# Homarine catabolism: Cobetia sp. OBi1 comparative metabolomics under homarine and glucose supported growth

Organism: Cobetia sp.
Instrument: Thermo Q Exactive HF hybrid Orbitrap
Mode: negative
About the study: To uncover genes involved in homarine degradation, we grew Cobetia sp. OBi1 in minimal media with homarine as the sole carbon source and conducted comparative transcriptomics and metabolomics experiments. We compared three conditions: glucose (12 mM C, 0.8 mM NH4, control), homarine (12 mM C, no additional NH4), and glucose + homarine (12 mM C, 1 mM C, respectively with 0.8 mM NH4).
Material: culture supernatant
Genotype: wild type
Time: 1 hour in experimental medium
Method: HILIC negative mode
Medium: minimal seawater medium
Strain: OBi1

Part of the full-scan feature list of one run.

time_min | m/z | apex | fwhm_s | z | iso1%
1.77 | 155.071 | 3.2e5 | 8 | - | -
1.78 | 149.060 | 5.4e5 | 8 | - | -
1.78 | 204.973 | 4.8e5 | 6 | - | -
1.78 | 200.986 | 4.6e5 | 6 | - | -
1.78 | 183.012 | 2.3e5 | 7 | - | -
1.80 | 171.067 | 5.0e5 | 11 | - | -
1.80 | 159.067 | 4.4e5 | 8 | - | -
1.80 | 300.182 | 2.6e5 | 6 | - | -
1.80 | 115.003 | 1.1e5 | 19 | - | -
1.81 | 230.013 | 4.9e5 | 6 | - | -
1.81 | 187.133 | 4.8e5 | 18 | - | -
1.81 | 154.087 | 2.8e5 | 19 | - | -
1.81 | 219.057 | 2.4e5 | 9 | - | -
1.81 | 152.035 | 2.4e5 | 12 | - | -
1.81 | 215.009 | 2.3e5 | 8 | - | -
1.81 | 269.083 | 2.1e5 | 9 | - | -
1.81 | 100.039 | 1.4e5 | 11 | - | -
1.83 | 199.097 | 2.9e5 | 9 | - | -
1.83 | 421.004 | 2.7e5 | 6 | - | -
1.83 | 170.027 | 1.7e5 | 8 | - | -
1.83 | 87.008 | 1.5e5 | 8 | - | -
1.84 | 220.976 | 5.0e5 | 6 | - | -
1.84 | 79.956 | 4.2e5 | 4 | - | -
1.84 | 93.008 | 2.7e5 | 8 | - | -
1.84 | 166.014 | 2.4e5 | 7 | - | -
1.84 | 293.176 | 2.4e5 | 45 | - | -
1.84 | 220.989 | 1.6e5 | 5 | - | -
1.84 | 129.055 | 1.4e5 | 13 | - | -
1.84 | 134.894 | 1.0e5 | 9 | - | -
1.86 | 155.988 | 5.4e5 | 6 | - | -
1.86 | 457.075 | 4.2e5 | 6 | - | -
1.86 | 227.229 | 2.5e5 | 13 | - | -
1.86 | 117.019 | 1.6e5 | 18 | - | -
1.86 | 437.106 | 1.4e5 | 9 | - | -
1.87 | 298.933 | 4.2e5 | 5 | - | -
1.87 | 218.049 | 3.3e5 | 8 | - | -
1.87 | 227.202 | 2.6e5 | 15 | - | -
1.87 | 715.142 | 2.4e5 | 6 | - | -
1.89 | 118.040 | 5.4e5 | 4 | - | -
1.89 | 186.078 | 4.9e5 | 14 | - | -
